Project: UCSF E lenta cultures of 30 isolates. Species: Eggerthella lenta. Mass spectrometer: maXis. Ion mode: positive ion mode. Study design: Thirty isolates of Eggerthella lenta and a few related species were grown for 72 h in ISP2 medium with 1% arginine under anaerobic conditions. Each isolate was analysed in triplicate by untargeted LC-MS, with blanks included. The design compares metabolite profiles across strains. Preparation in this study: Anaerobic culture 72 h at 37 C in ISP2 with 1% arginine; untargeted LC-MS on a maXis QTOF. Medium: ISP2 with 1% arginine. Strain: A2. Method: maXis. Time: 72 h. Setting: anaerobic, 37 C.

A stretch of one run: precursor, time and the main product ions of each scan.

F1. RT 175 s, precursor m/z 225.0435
119.000 ... 643
149.099 ... 464
191.002 ... 2869
192.004 ... 809
207.033 ... 5435
207.152 ... 424
208.031 ... 1942
209.012 ... 3518
210.007 ... 689
225.044 ... 10000

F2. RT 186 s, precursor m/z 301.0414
178.965 ... 2069
222.936 ... 1686
250.969 ... 6118
251.970 ... 1182
266.999 ... 5879
268.000 ... 1510
268.980 ... 4370
278.971 ... 1526
285.010 ... 10000
286.011 ... 3066

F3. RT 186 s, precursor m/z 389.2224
130.064 ... 607
149.041 ... 525
191.003 ... 620
195.115 ... 10000
196.115 ... 588
207.035 ... 1656
223.065 ... 1188
225.042 ... 1151
299.066 ... 1220
387.190 ... 689

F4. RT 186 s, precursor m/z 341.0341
91.054 ... 2368
97.066 ... 2461
120.079 ... 4548
126.052 ... 2585
178.966 ... 1776
181.087 ... 1993
182.117 ... 4268
204.080 ... 2025
339.142 ... 2150
341.032 ... 10000

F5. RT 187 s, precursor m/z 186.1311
75.027 ... 2544
83.052 ... 1855
103.021 ... 1581
127.097 ... 3333
145.106 ... 2544
146.056 ... 1683
163.117 ... 10000
164.119 ... 1753
181.123 ... 2749
186.133 ... 2130

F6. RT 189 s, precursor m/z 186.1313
75.025 ... 3450
77.005 ... 1783
89.043 ... 1361
99.063 ... 2089
127.090 ... 1737
139.114 ... 1409
145.105 ... 9014
146.103 ... 1948
163.114 ... 10000
186.134 ... 1432

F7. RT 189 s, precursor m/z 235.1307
86.095 ... 1270
89.014 ... 894
105.033 ... 1002
133.068 ... 751
188.049 ... 1002
194.005 ... 680
195.117 ... 2183
220.016 ... 841
220.153 ... 787
235.134 ... 10000

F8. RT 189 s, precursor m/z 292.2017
107.085 ... 9002
115.056 ... 4834
123.079 ... 6420
145.045 ... 7001
165.137 ... 6668
205.004 ... 6167
241.026 ... 5670
249.108 ... 5333
258.184 ... 4667
292.206 ... 10000

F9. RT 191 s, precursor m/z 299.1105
97.063 ... 2050
136.075 ... 2050
182.087 ... 1827
188.070 ... 1506
191.103 ... 1260
268.995 ... 1704
281.053 ... 1333
284.049 ... 1333
297.143 ... 1951
299.113 ... 10000

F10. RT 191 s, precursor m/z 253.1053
86.099 ... 2111
95.047 ... 2247
123.043 ... 6470
138.055 ... 2661
142.022 ... 2935
165.053 ... 2156
183.014 ... 2294
192.076 ... 2477
194.989 ... 2708
253.105 ... 10000

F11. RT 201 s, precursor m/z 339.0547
81.071 ... 525
99.080 ... 548
187.020 ... 1119
254.157 ... 746
287.202 ... 536
334.181 ... 688
336.076 ... 606
337.100 ... 828
337.142 ... 618
339.056 ... 10000

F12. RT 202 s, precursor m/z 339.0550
123.048 ... 582
161.101 ... 582
195.042 ... 608
209.983 ... 556
249.076 ... 621
315.118 ... 647
337.073 ... 673
337.112 ... 582
337.186 ... 673
339.056 ... 10000

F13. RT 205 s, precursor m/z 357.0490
91.058 ... 3738
95.084 ... 1595
110.059 ... 1786
283.103 ... 1619
324.986 ... 4570
341.020 ... 10000
342.017 ... 4739
342.995 ... 6499
355.174 ... 2190
355.238 ... 1786

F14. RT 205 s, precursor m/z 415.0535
99.046 ... 606
113.097 ... 475
123.042 ... 616
168.086 ... 555
208.091 ... 757
345.085 ... 475
366.983 ... 485
368.044 ... 495
413.095 ... 515
415.053 ... 10000

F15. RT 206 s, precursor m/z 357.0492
91.058 ... 1195
123.116 ... 1078
222.938 ... 1064
285.008 ... 1691
324.987 ... 4724
325.997 ... 1093
341.019 ... 10000
342.017 ... 3337
342.999 ... 3279
355.240 ... 1779

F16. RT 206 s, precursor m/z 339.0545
110.071 ... 460
111.043 ... 222
153.071 ... 242
166.989 ... 267
169.076 ... 569
188.034 ... 257
188.069 ... 307
281.057 ... 262
337.165 ... 588
339.053 ... 10000

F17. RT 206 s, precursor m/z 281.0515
191.002 ... 3501
207.036 ... 1096
209.013 ... 1132
248.991 ... 4761
249.988 ... 1185
265.020 ... 4592
266.016 ... 1238
267.000 ... 5571
267.998 ... 1511
281.052 ... 10000

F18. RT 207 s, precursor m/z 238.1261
93.069 ... 1708
125.028 ... 1097
165.992 ... 1122
172.112 ... 1097
178.074 ... 1781
179.079 ... 1146
192.141 ... 1171
206.102 ... 1073
220.112 ... 1244
238.129 ... 10000

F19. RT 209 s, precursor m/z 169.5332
75.025 ... 7612
114.950 ... 2842
123.081 ... 2539
133.010 ... 2615
149.023 ... 4810
149.046 ... 2690
158.025 ... 10000
159.024 ... 3408
166.010 ... 2803
167.028 ... 6782

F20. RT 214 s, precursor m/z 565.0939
114.952 ... 1656
130.984 ... 3323
262.991 ... 2253
279.022 ... 5488
297.033 ... 5269
315.043 ... 2983
325.026 ... 10000
326.029 ... 2161
501.079 ... 3538
502.079 ... 1569

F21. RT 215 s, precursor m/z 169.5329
75.027 ... 2030
109.066 ... 1310
114.951 ... 2118
132.964 ... 1616
133.016 ... 1376
149.020 ... 2074
150.021 ... 1484
158.023 ... 10000
158.931 ... 1420
167.030 ... 3384

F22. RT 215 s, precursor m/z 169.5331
97.064 ... 1017
109.066 ... 1228
114.952 ... 1000
132.987 ... 859
149.024 ... 2333
151.026 ... 1228
158.025 ... 10000
159.028 ... 895
167.013 ... 1070
167.033 ... 4580

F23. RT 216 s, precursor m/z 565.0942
114.952 ... 2223
130.983 ... 3525
262.991 ... 1758
279.022 ... 5625
297.033 ... 5459
298.033 ... 1624
315.043 ... 3247
325.028 ... 10000
326.029 ... 2059
501.079 ... 3184

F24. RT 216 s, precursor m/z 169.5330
114.954 ... 2034
130.983 ... 1234
133.012 ... 1250
148.994 ... 850
149.047 ... 1083
150.021 ... 883
150.993 ... 767
158.025 ... 10000
167.030 ... 6084
167.980 ... 767

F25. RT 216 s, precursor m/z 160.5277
75.026 ... 2917
114.954 ... 1632
130.983 ... 1807
133.014 ... 1346
140.013 ... 2235
149.020 ... 2612
149.046 ... 1744
151.024 ... 1561
158.025 ... 10000
159.023 ... 1479

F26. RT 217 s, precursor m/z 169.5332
75.028 ... 3015
114.955 ... 1637
140.013 ... 4392
148.995 ... 1198
149.022 ... 1896
149.045 ... 1058
157.006 ... 998
158.024 ... 10000
167.031 ... 6904
168.022 ... 1737

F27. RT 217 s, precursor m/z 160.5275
75.026 ... 1653
114.952 ... 1395
130.984 ... 948
132.962 ... 1125
133.014 ... 803
141.007 ... 619
149.019 ... 1870
150.014 ... 876
158.025 ... 10000
159.023 ... 2291

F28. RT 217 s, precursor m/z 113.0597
94.039 ... 912
105.846 ... 602
113.059 ... 10000

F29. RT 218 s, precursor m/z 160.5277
75.025 ... 3669
114.952 ... 1720
128.968 ... 887
132.962 ... 2097
140.013 ... 1169
148.994 ... 900
149.021 ... 3831
149.042 ... 1049
158.025 ... 10000
159.024 ... 2017

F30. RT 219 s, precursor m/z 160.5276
75.025 ... 6016
91.056 ... 1622
114.952 ... 2219
130.023 ... 1719
132.962 ... 1647
133.015 ... 1289
140.014 ... 2267
149.020 ... 4128
158.023 ... 10000
159.018 ... 1814

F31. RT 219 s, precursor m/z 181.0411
75.026 ... 2629
114.953 ... 1553
130.983 ... 1008
140.014 ... 2130
149.020 ... 3135
149.045 ... 1204
158.025 ... 10000
159.024 ... 1875
167.030 ... 5815
168.027 ... 863

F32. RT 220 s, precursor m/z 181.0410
75.026 ... 2211
114.953 ... 1636
133.012 ... 909
140.014 ... 1619
149.019 ... 3123
149.045 ... 1057
158.025 ... 10000
159.022 ... 1149
167.030 ... 6128
168.032 ... 945

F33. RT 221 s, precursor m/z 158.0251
75.028 ... 1981
97.061 ... 886
115.056 ... 862
130.074 ... 1515
132.960 ... 1049
133.009 ... 1282
135.036 ... 1422
140.015 ... 1725
149.020 ... 1049
158.025 ... 10000

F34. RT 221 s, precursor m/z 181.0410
75.026 ... 2001
114.952 ... 825
133.014 ... 497
140.015 ... 1434
149.019 ... 2194
149.045 ... 787
158.025 ... 10000
159.024 ... 865
167.030 ... 5645
168.027 ... 641

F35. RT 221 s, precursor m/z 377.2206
130.985 ... 551
186.033 ... 498
191.002 ... 878
260.048 ... 1975
294.999 ... 498
299.014 ... 623
338.001 ... 635
338.981 ... 581
352.964 ... 540
377.224 ... 10000

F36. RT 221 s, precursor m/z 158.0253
75.026 ... 1255
86.972 ... 512
96.033 ... 486
97.066 ... 499
123.037 ... 512
130.064 ... 743
140.012 ... 1281
149.020 ... 2356
150.023 ... 960
158.025 ... 10000

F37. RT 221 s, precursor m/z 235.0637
191.001 ... 2893
192.003 ... 701
193.018 ... 990
207.030 ... 4949
208.031 ... 1758
209.011 ... 2737
211.030 ... 901
225.044 ... 10000
226.042 ... 1691
227.023 ... 1836

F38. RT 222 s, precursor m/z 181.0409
75.027 ... 1136
114.952 ... 952
130.984 ... 433
133.013 ... 424
140.015 ... 1108
149.020 ... 2108
158.025 ... 10000
159.024 ... 1045
167.030 ... 4143
168.029 ... 600

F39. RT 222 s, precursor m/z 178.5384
75.026 ... 9692
114.952 ... 5669
130.982 ... 3794
140.015 ... 6782
141.004 ... 1840
150.972 ... 1877
151.990 ... 2222
158.025 ... 10000
167.032 ... 5366
174.917 ... 2452

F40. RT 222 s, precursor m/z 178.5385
75.025 ... 3972
114.952 ... 2866
130.984 ... 1230
132.962 ... 3162
140.013 ... 2493
149.019 ... 5527
158.025 ... 10000
162.091 ... 934
167.031 ... 2571
167.054 ... 1152

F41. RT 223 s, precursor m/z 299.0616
178.965 ... 1523
250.969 ... 3401
267.000 ... 5913
268.001 ... 1265
268.980 ... 3330
269.980 ... 1199
278.973 ... 1128
285.010 ... 10000
286.011 ... 2673
299.061 ... 1770

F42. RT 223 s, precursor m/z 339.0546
178.964 ... 1321
250.970 ... 2000
265.018 ... 1192
267.000 ... 4834
268.979 ... 3486
278.971 ... 1179
285.011 ... 9219
286.010 ... 1731
337.109 ... 1398
339.056 ... 10000

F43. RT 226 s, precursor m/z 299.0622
188.982 ... 2379
209.023 ... 1962
248.990 ... 3215
267.001 ... 5625
267.997 ... 2316
268.979 ... 3892
281.048 ... 4695
284.023 ... 2090
285.014 ... 4727
299.062 ... 10000

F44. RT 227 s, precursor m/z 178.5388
75.024 ... 5703
114.953 ... 3965
122.086 ... 3684
123.091 ... 1714
132.963 ... 2915
140.014 ... 1816
149.021 ... 3452
149.046 ... 2302
158.025 ... 10000
167.027 ... 2507

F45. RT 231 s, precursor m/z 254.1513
81.068 ... 6616
95.084 ... 10000
97.065 ... 6764
132.042 ... 6173
137.096 ... 8089
154.052 ... 7203
195.107 ... 7789
214.036 ... 6469
226.009 ... 6321
252.170 ... 6469

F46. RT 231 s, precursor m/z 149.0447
75.026 ... 1818
93.035 ... 970
115.003 ... 1364
120.064 ... 1212
133.013 ... 7544
149.046 ... 10000

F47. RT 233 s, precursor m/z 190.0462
98.989 ... 2645
131.999 ... 2686
141.003 ... 3385
149.047 ... 7156
151.001 ... 2645
159.014 ... 10000
161.029 ... 3811
166.010 ... 3423
167.026 ... 3618
188.045 ... 3385

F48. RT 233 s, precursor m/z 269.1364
139.011 ... 643
141.034 ... 684
190.999 ... 810
194.000 ... 866
211.006 ... 698
224.990 ... 1383
227.053 ... 964
229.035 ... 1104
256.097 ... 670
269.135 ... 10000

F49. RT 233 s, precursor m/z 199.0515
114.952 ... 3579
141.001 ... 1299
150.005 ... 1148
158.025 ... 1631
159.019 ... 3262
168.021 ... 3730
174.924 ... 1389
188.970 ... 10000
190.950 ... 8794
192.931 ... 1616

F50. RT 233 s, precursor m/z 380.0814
188.972 ... 4290
206.980 ... 3147
207.032 ... 2822
252.035 ... 3499
253.021 ... 3965
260.048 ... 6177
269.054 ... 10000
270.051 ... 3657
278.058 ... 5127
378.221 ... 3030

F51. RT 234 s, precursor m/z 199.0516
75.025 ... 1661
114.951 ... 4714
141.006 ... 974
150.010 ... 4800
159.014 ... 3967
167.032 ... 2063
168.019 ... 4614
174.919 ... 3711
188.971 ... 7451
190.951 ... 10000

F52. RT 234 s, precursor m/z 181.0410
75.026 ... 2375
91.057 ... 3176
114.952 ... 5347
141.006 ... 2363
149.020 ... 4702
150.009 ... 2886
158.025 ... 10000
159.016 ... 6655
167.032 ... 3430
168.019 ... 9731

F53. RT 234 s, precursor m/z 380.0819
188.970 ... 4771
206.982 ... 3191
252.031 ... 4160
253.020 ... 3301
254.016 ... 2561
260.048 ... 8521
261.041 ... 3748
269.053 ... 10000
278.061 ... 6294
378.222 ... 2539

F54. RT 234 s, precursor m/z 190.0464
75.026 ... 4111
114.951 ... 10000
133.010 ... 3445
149.045 ... 6445
159.017 ... 7275
162.017 ... 3777
167.056 ... 3611
167.953 ... 2944
168.018 ... 8555
179.038 ... 5225

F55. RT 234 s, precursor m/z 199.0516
114.954 ... 3235
132.962 ... 1128
141.002 ... 1509
159.016 ... 2920
168.021 ... 4478
169.019 ... 1111
174.919 ... 1194
188.970 ... 7212
190.950 ... 10000
190.999 ... 1161

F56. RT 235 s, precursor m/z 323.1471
114.951 ... 519
130.982 ... 1348
148.994 ... 572
178.964 ... 467
262.989 ... 743
279.021 ... 631
285.045 ... 486
297.032 ... 1736
315.045 ... 2406
323.148 ... 10000

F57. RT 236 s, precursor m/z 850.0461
156.079 ... 781
179.038 ... 793
227.925 ... 995
228.910 ... 1448
378.222 ... 1260
543.963 ... 970
675.989 ... 1613
693.998 ... 919
808.001 ... 10000
808.997 ... 2040

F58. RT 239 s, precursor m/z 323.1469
114.952 ... 1219
130.983 ... 963
148.995 ... 595
188.972 ... 677
262.994 ... 753
279.024 ... 572
297.030 ... 1196
298.028 ... 560
315.041 ... 2788
323.147 ... 10000

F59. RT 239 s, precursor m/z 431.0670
91.058 ... 1083
296.921 ... 1121
326.967 ... 8555
328.959 ... 2036
344.977 ... 10000
345.978 ... 2976
346.977 ... 1714
415.035 ... 5039
416.042 ... 1057
429.284 ... 3892

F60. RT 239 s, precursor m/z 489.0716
155.079 ... 316
175.032 ... 270
262.939 ... 289
263.057 ... 704
334.083 ... 375
350.947 ... 303
417.033 ... 309
486.118 ... 368
487.113 ... 381
489.072 ... 10000

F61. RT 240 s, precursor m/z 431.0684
91.056 ... 1632
298.036 ... 1062
326.969 ... 2656
344.978 ... 3032
345.984 ... 1373
346.978 ... 1477
387.228 ... 933
415.038 ... 2876
417.026 ... 907
429.285 ... 10000

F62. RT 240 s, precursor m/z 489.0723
121.100 ... 602
132.990 ... 602
135.084 ... 643
269.131 ... 739
297.041 ... 903
334.941 ... 670
417.038 ... 985
486.114 ... 684
487.099 ... 698
489.071 ... 10000

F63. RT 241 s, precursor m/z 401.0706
95.988 ... 562
123.039 ... 602
207.100 ... 735
291.010 ... 641
292.189 ... 602
299.066 ... 602
358.023 ... 588
397.076 ... 668
399.250 ... 722
401.070 ... 10000

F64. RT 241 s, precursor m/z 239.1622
189.021 ... 898
191.002 ... 2769
207.034 ... 3591
209.012 ... 1378
218.035 ... 738
223.064 ... 3628
225.043 ... 6431
226.046 ... 947
237.124 ... 640
239.162 ... 10000

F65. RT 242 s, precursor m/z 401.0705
111.077 ... 1666
139.004 ... 3044
196.143 ... 1703
209.116 ... 1992
245.003 ... 1703
251.048 ... 1631
338.172 ... 1703
360.053 ... 1884
399.202 ... 2065
401.070 ... 10000

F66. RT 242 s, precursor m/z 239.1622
111.042 ... 519
139.006 ... 492
191.001 ... 1172
191.999 ... 411
207.034 ... 1216
208.033 ... 859
223.063 ... 1118
225.048 ... 1825
227.026 ... 653
239.163 ... 10000

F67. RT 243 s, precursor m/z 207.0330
84.961 ... 1370
114.952 ... 732
115.970 ... 685
137.010 ... 968
155.045 ... 1110
162.969 ... 909
191.002 ... 7412
192.001 ... 1641
194.992 ... 744
207.032 ... 10000

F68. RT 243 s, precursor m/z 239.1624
113.062 ... 875
121.100 ... 1155
123.089 ... 1099
180.943 ... 987
191.002 ... 2495
207.032 ... 1545
223.063 ... 1974
224.998 ... 1285
225.043 ... 4712
239.163 ... 10000

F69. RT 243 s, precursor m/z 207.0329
118.998 ... 1248
125.988 ... 1126
133.018 ... 715
162.967 ... 776
180.983 ... 1141
189.026 ... 761
191.001 ... 8110
192.004 ... 1614
196.988 ... 715
207.032 ... 10000

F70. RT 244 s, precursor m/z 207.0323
84.963 ... 1062
125.986 ... 1122
160.957 ... 912
178.965 ... 1002
180.978 ... 611
191.001 ... 6221
192.005 ... 1593
192.981 ... 822
196.978 ... 762
207.033 ... 10000

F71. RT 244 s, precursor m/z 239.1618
110.104 ... 1685
156.976 ... 1433
165.085 ... 1398
185.042 ... 1398
191.003 ... 1398
205.001 ... 1505
207.033 ... 10000
223.065 ... 6489
225.047 ... 6274
239.165 ... 2401

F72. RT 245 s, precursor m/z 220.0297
151.023 ... 563
160.954 ... 788
162.968 ... 550
164.987 ... 598
175.978 ... 335
178.965 ... 515
189.023 ... 756
191.001 ... 10000
207.032 ... 7354
209.011 ... 4700

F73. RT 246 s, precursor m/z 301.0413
178.965 ... 2344
222.934 ... 1523
240.949 ... 1024
250.969 ... 4932
267.000 ... 5186
267.997 ... 1844
268.977 ... 5879
285.011 ... 10000
286.010 ... 1228
287.008 ... 1228

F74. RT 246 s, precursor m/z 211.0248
75.026 ... 1554
153.970 ... 1456
171.977 ... 1359
179.002 ... 2039
180.982 ... 2350
188.010 ... 3826
193.996 ... 1864
197.014 ... 10000
198.014 ... 3069
206.018 ... 6836

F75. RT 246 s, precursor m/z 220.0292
118.995 ... 470
133.013 ... 540
151.024 ... 461
160.954 ... 501
164.985 ... 840
188.982 ... 651
189.022 ... 478
191.001 ... 10000
207.033 ... 8472
209.012 ... 4414

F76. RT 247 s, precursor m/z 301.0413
111.080 ... 1299
250.970 ... 3845
251.967 ... 2108
266.997 ... 5581
267.997 ... 2681
268.979 ... 4165
269.975 ... 1500
285.011 ... 10000
286.017 ... 2563
287.015 ... 2428

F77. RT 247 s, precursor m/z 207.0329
133.016 ... 624
158.023 ... 493
175.977 ... 634
189.130 ... 554
191.003 ... 6597
191.945 ... 504
196.976 ... 584
200.963 ... 514
205.005 ... 483
207.032 ... 10000

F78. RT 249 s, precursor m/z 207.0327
84.961 ... 1279
121.104 ... 776
147.032 ... 661
162.972 ... 977
178.958 ... 920
189.021 ... 1135
191.000 ... 7212
192.004 ... 2227
193.001 ... 1279
207.032 ... 10000

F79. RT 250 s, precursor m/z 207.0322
118.997 ... 846
125.987 ... 771
134.013 ... 771
157.019 ... 1083
164.983 ... 861
178.964 ... 1127
191.001 ... 7939
191.997 ... 1261
198.957 ... 771
207.034 ... 10000

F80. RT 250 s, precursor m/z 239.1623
107.089 ... 729
153.023 ... 1008
165.097 ... 790
177.103 ... 744
179.964 ... 760
191.000 ... 1256
207.036 ... 3799
221.118 ... 1101
223.069 ... 2930
239.162 ... 10000

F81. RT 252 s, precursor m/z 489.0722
113.064 ... 250
197.078 ... 324
237.086 ... 250
297.035 ... 293
299.151 ... 282
339.163 ... 298
417.029 ... 271
420.272 ... 250
487.104 ... 378
489.071 ... 10000

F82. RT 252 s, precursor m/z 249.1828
131.070 ... 701
158.024 ... 1594
177.130 ... 701
188.021 ... 701
193.080 ... 641
197.051 ... 701
211.039 ... 685
225.038 ... 715
228.105 ... 760
249.183 ... 10000

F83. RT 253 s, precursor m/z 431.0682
91.058 ... 1433
296.919 ... 886
326.968 ... 5762
327.968 ... 1447
344.977 ... 10000
345.978 ... 2275
346.975 ... 1688
415.036 ... 7705
416.038 ... 3755
417.038 ... 2012

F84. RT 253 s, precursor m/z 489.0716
116.073 ... 115
139.006 ... 234
209.082 ... 192
229.042 ... 126
271.114 ... 158
283.013 ... 121
402.965 ... 115
417.034 ... 447
487.112 ... 355
489.072 ... 10000

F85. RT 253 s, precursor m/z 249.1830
95.086 ... 1157
116.066 ... 925
139.017 ... 951
193.086 ... 1388
195.121 ... 1080
201.008 ... 951
213.151 ... 1028
225.041 ... 1646
245.034 ... 1260
249.186 ... 10000

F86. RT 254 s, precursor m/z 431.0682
209.078 ... 1060
296.913 ... 1084
326.967 ... 7939
328.965 ... 1047
344.979 ... 10000
345.979 ... 1888
346.975 ... 1072
415.039 ... 4751
416.037 ... 1108
417.035 ... 1243

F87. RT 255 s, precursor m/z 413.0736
119.087 ... 51
155.068 ... 54
177.091 ... 53
192.998 ... 67
209.079 ... 53
353.197 ... 100
358.063 ... 100
359.073 ... 51
411.096 ... 162
413.074 ... 10000

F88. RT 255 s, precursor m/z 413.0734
97.066 ... 285
119.084 ... 243
133.066 ... 179
139.005 ... 159
197.080 ... 237
224.031 ... 179
225.043 ... 159
411.088 ... 170
411.151 ... 162
413.074 ... 10000

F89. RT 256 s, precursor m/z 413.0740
109.064 ... 202
119.087 ... 793
120.998 ... 188
123.040 ... 228
133.063 ... 284
137.058 ... 198
245.160 ... 205
251.073 ... 188
411.096 ... 727
413.074 ... 10000

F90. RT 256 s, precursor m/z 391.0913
149.044 ... 1998
191.001 ... 2778
207.033 ... 7285
208.035 ... 1692
209.016 ... 2175
223.064 ... 7158
225.043 ... 10000
281.052 ... 2240
299.062 ... 4070
355.069 ... 3633

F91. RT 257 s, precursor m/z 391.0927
149.045 ... 3799
207.032 ... 6069
209.024 ... 2257
223.065 ... 10000
225.044 ... 7930
281.051 ... 2400
299.062 ... 5156
300.063 ... 2500
355.070 ... 3899
357.070 ... 2014

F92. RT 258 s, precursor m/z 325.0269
98.976 ... 2688
123.042 ... 2605
130.982 ... 4075
132.962 ... 3110
148.993 ... 2732
279.021 ... 2522
285.008 ... 2898
297.029 ... 3909
315.046 ... 10000
323.139 ... 5127

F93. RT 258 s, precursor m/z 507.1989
93.068 ... 1056
129.101 ... 970
203.026 ... 970
221.044 ... 1229
263.053 ... 1422
279.116 ... 1056
335.146 ... 991
378.924 ... 1035
483.230 ... 1422
507.201 ... 10000

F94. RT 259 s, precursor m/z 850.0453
155.071 ... 1068
164.958 ... 562
185.950 ... 749
245.939 ... 826
247.936 ... 672
299.930 ... 925
675.990 ... 1465
808.005 ... 10000
808.997 ... 3503
850.056 ... 1906

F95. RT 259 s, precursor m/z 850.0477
118.993 ... 603
228.914 ... 853
246.921 ... 622
319.932 ... 742
431.941 ... 575
675.984 ... 872
807.999 ... 10000
808.999 ... 1902
809.999 ... 603
850.039 ... 1067

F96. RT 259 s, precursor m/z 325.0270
130.982 ... 5591
137.059 ... 2727
279.026 ... 4182
279.971 ... 3455
297.032 ... 10000
298.041 ... 3772
299.013 ... 2546
315.035 ... 5952
316.040 ... 3274
323.148 ... 3137

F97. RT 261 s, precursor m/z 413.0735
97.064 ... 65
209.081 ... 52
225.025 ... 73
311.117 ... 65
339.140 ... 65
357.070 ... 75
411.090 ... 110
413.073 ... 10000

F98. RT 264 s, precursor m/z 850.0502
175.984 ... 654
179.066 ... 439
227.924 ... 1182
245.936 ... 520
246.921 ... 543
288.006 ... 640
675.977 ... 1100
808.001 ... 10000
808.996 ... 1026
850.039 ... 617

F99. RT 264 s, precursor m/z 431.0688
91.056 ... 1387
296.921 ... 2468
326.968 ... 8281
327.965 ... 2206
344.977 ... 10000
345.978 ... 3066
346.978 ... 1873
415.037 ... 5449
416.041 ... 2372
417.023 ... 1179

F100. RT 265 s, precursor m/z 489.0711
101.059 ... 272
155.002 ... 267
262.990 ... 320
279.021 ... 283
284.983 ... 309
308.068 ... 288
328.900 ... 261
361.002 ... 347
471.064 ... 464
489.072 ... 10000

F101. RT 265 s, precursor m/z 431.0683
91.059 ... 887
296.918 ... 1530
326.967 ... 3230
327.963 ... 916
344.978 ... 10000
345.973 ... 1942
346.971 ... 1351
415.037 ... 8599
416.038 ... 1947
417.038 ... 2194

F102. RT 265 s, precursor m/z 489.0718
81.073 ... 187
123.043 ... 312
142.052 ... 159
157.014 ... 163
197.074 ... 225
225.046 ... 180
227.103 ... 173
417.038 ... 177
487.096 ... 219
489.072 ... 10000

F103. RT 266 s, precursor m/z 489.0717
112.968 ... 892
123.045 ... 1210
123.081 ... 849
198.081 ... 849
253.019 ... 828
334.982 ... 849
363.129 ... 892
439.167 ... 1338
459.145 ... 913
489.075 ... 10000

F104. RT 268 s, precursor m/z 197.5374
75.026 ... 1946
114.952 ... 1348
130.983 ... 1578
132.962 ... 619
177.024 ... 1537
186.029 ... 10000
187.027 ... 1791
188.972 ... 1031
195.035 ... 6885
196.033 ... 1931

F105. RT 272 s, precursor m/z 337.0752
186.030 ... 330
187.028 ... 288
223.062 ... 342
225.043 ... 403
248.990 ... 256
281.051 ... 822
297.083 ... 347
299.063 ... 1649
300.061 ... 337
337.075 ... 10000

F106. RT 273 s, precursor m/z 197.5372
75.025 ... 1652
114.951 ... 1305
130.984 ... 1267
133.014 ... 638
177.024 ... 1295
186.030 ... 10000
187.026 ... 1642
188.971 ... 945
195.035 ... 5815
196.036 ... 1365

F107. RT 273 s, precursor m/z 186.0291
75.026 ... 2769
114.951 ... 1450
127.094 ... 648
130.986 ... 1329
132.961 ... 1593
148.994 ... 846
151.020 ... 604
152.026 ... 714
177.023 ... 714
186.029 ... 10000

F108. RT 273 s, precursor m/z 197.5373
75.025 ... 2050
130.984 ... 1215
132.963 ... 629
151.025 ... 682
177.025 ... 1515
186.029 ... 10000
187.028 ... 1484
188.972 ... 1077
195.034 ... 6895
196.031 ... 978

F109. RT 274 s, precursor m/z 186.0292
75.025 ... 4893
130.985 ... 1161
132.962 ... 1997
133.014 ... 1486
148.993 ... 3438
149.046 ... 2059
151.022 ... 1068
170.959 ... 1672
177.025 ... 2028
186.028 ... 10000

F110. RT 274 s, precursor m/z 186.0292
75.026 ... 5186
114.954 ... 2415
115.001 ... 924
130.984 ... 2876
133.014 ... 2771
148.991 ... 954
149.044 ... 2235
177.023 ... 1118
178.016 ... 939
186.031 ... 10000

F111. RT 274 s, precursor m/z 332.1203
186.029 ... 4136
191.001 ... 2900
195.034 ... 3081
206.982 ... 1810
207.033 ... 6060
223.065 ... 10000
224.064 ... 2374
225.043 ... 7773
281.053 ... 2300
299.060 ... 2205

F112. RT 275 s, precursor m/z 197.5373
75.026 ... 781
114.952 ... 352
130.984 ... 396
177.025 ... 1420
178.021 ... 572
186.029 ... 10000
187.029 ... 1832
188.972 ... 449
195.035 ... 6177
196.031 ... 1481

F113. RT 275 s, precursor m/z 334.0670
186.029 ... 4607
188.970 ... 2008
191.001 ... 2085
195.034 ... 2808
207.033 ... 5684
223.064 ... 10000
224.065 ... 2727
225.044 ... 5693
281.051 ... 1743
299.062 ... 1868

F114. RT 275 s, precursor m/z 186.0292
75.026 ... 4385
114.953 ... 3696
130.986 ... 2059
133.015 ... 1144
148.993 ... 1074
149.041 ... 968
151.026 ... 2341
174.918 ... 933
177.024 ... 2078
186.031 ... 10000

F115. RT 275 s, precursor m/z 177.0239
75.027 ... 10000
91.053 ... 1405
114.954 ... 3411
130.986 ... 3145
132.050 ... 1371
132.962 ... 1873
133.016 ... 4280
148.993 ... 2040
149.047 ... 2408
177.023 ... 2576

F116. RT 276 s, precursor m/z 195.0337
75.026 ... 5205
93.037 ... 1184
114.952 ... 2129
130.984 ... 1423
151.024 ... 1459
177.023 ... 2153
186.030 ... 10000
188.969 ... 2488
190.999 ... 765
195.034 ... 8984

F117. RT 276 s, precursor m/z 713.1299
188.972 ... 4546
205.001 ... 3853
206.983 ... 1940
223.016 ... 1385
353.039 ... 6143
354.039 ... 1334
371.051 ... 6714
372.049 ... 1770
399.046 ... 10000
400.048 ... 3098

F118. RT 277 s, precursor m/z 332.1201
186.030 ... 2957
188.971 ... 1561
191.002 ... 1798
195.035 ... 3325
207.032 ... 3823
209.014 ... 1317
223.064 ... 10000
224.063 ... 2096
225.044 ... 5151
299.064 ... 1780
